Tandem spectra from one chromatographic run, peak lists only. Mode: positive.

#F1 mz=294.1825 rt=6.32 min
mz <- c(91.053, 97.102, 110.106, 128.053, 135.044, 136.071, 159.069, 160.072, 172.076, 173.084, 184.077, 185.082, 186.093, 195.967, 198.092, 209.115, 210.093, 212.104, 221.118, 225.112, 243.114, 294.186)
intensity <- c(6.2, 5.9, 6.6, 7.5, 6.3, 6.2, 100.0, 14.5, 79.6, 56.2, 31.0, 34.7, 9.5, 7.4, 14.2, 6.0, 18.8, 7.8, 6.4, 10.8, 6.2, 14.8)

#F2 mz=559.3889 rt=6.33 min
mz <- c(270.185, 271.187, 272.200, 273.204, 288.196, 289.199, 292.167, 294.183)
intensity <- c(36.5, 7.3, 100.0, 21.9, 79.5, 19.6, 9.7, 3.5)

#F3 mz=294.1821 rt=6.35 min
mz <- c(72.079, 107.083, 108.082, 130.073, 143.989, 159.068, 160.073, 160.088, 167.072, 172.076, 172.997, 173.081, 173.845, 183.070, 184.074, 185.084, 186.091, 191.057, 198.091, 209.069, 212.106, 294.183)
intensity <- c(3.9, 3.1, 3.4, 3.5, 4.5, 100.0, 4.3, 4.8, 3.2, 35.4, 3.0, 5.6, 3.4, 6.1, 14.1, 25.6, 8.8, 2.9, 17.3, 5.1, 5.7, 14.7)

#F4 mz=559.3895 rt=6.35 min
mz <- c(270.185, 271.189, 272.200, 273.204, 274.207, 288.196, 289.199, 292.167, 293.171, 294.184)
intensity <- c(24.9, 6.7, 100.0, 21.0, 2.6, 62.3, 14.8, 37.8, 2.5, 12.5)

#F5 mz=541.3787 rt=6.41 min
mz <- c(104.107, 184.073, 232.135, 236.096, 244.169, 260.167, 270.185, 271.189, 272.201, 273.207, 483.251, 527.249)
intensity <- c(5.2, 12.7, 2.3, 2.5, 5.1, 2.3, 96.6, 24.5, 100.0, 18.0, 11.7, 2.0)

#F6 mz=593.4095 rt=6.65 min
mz <- c(185.084, 296.201, 297.204, 298.216, 299.219)
intensity <- c(3.5, 100.0, 20.4, 77.2, 13.8)

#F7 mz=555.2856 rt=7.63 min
mz <- c(86.097, 152.054, 165.058, 184.069, 195.969, 200.134, 260.165, 261.168, 275.142, 276.177, 308.255, 326.241, 345.158, 346.157, 353.142, 363.189, 400.343, 541.326, 541.706, 553.327, 553.368, 555.283)
intensity <- c(7.7, 6.2, 6.4, 16.0, 6.4, 6.6, 31.4, 12.5, 6.5, 9.2, 6.2, 6.2, 12.3, 9.6, 6.5, 6.5, 6.5, 6.8, 8.3, 10.4, 7.7, 100.0)

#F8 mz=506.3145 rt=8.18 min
mz <- c(136.060, 198.069, 207.056, 210.079, 211.087, 212.096, 225.065, 225.158, 226.073, 236.095, 237.096, 250.110, 251.116, 277.218, 278.221, 295.226, 421.211, 449.242, 487.284, 491.287, 492.287, 506.315)
intensity <- c(3.1, 3.1, 8.6, 33.8, 8.5, 9.4, 9.0, 5.0, 4.8, 20.3, 5.8, 16.9, 3.9, 7.1, 4.5, 7.4, 4.6, 9.3, 3.5, 4.0, 3.1, 100.0)

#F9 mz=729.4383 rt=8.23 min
mz <- c(95.054, 169.044, 184.072, 239.161, 260.167, 315.103, 316.105, 339.293, 385.213, 386.219, 437.322, 438.328, 439.325, 503.242, 531.275, 532.286, 583.381, 584.387, 589.547, 590.573, 614.454, 729.437)
intensity <- c(1.8, 1.8, 17.2, 5.8, 1.5, 20.1, 1.8, 2.4, 3.4, 1.5, 29.2, 5.8, 1.6, 1.7, 7.3, 2.2, 14.3, 3.8, 1.8, 1.5, 1.5, 100.0)

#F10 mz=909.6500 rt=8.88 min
mz <- c(85.101, 86.095, 152.072, 184.075, 188.090, 206.107, 211.082, 283.020, 305.979, 370.247, 577.529, 605.552, 606.558, 607.555, 649.526, 782.565, 783.566, 810.603, 824.579, 832.583, 873.615, 909.649)
intensity <- c(1.4, 1.8, 3.3, 3.0, 1.6, 1.4, 1.5, 1.9, 3.2, 1.4, 1.4, 12.7, 6.1, 3.9, 2.2, 2.0, 1.6, 2.2, 1.6, 3.1, 2.0, 100.0)

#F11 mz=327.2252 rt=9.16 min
mz <- c(85.102, 86.095, 100.078, 111.079, 117.102, 121.014, 124.047, 152.067, 157.080, 177.127, 183.055, 184.210, 185.210, 186.222, 187.223, 199.056, 245.955, 284.295, 285.296, 310.306, 325.316, 327.225)
intensity <- c(57.6, 28.1, 45.9, 26.7, 32.9, 34.2, 28.1, 28.8, 32.9, 29.5, 36.3, 57.6, 31.5, 85.6, 88.4, 47.9, 60.3, 100.0, 56.2, 47.3, 33.6, 61.0)

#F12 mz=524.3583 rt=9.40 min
mz <- c(81.029, 109.061, 139.075, 146.079, 166.089, 173.151, 210.007, 211.131, 215.140, 280.159, 299.312, 325.206, 335.222, 353.232, 359.188, 385.176, 409.285, 463.294, 491.366, 522.340, 522.595, 524.359)
intensity <- c(2.2, 1.6, 1.5, 1.7, 1.5, 5.1, 1.4, 1.4, 1.6, 1.7, 2.3, 3.2, 1.5, 1.4, 1.4, 1.4, 2.6, 2.0, 1.5, 1.8, 11.9, 100.0)

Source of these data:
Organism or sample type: Pseudomonas aeruginosa
Instrument: impact
Study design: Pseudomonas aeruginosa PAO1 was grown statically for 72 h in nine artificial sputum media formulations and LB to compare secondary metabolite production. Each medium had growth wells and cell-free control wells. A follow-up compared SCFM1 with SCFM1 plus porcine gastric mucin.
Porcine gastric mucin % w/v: 1
Strain: PAO1
Medium: ASMDM artificial sputum medium
Time: 72 h
Setting: static 24-well plate, 37 C
Dataset: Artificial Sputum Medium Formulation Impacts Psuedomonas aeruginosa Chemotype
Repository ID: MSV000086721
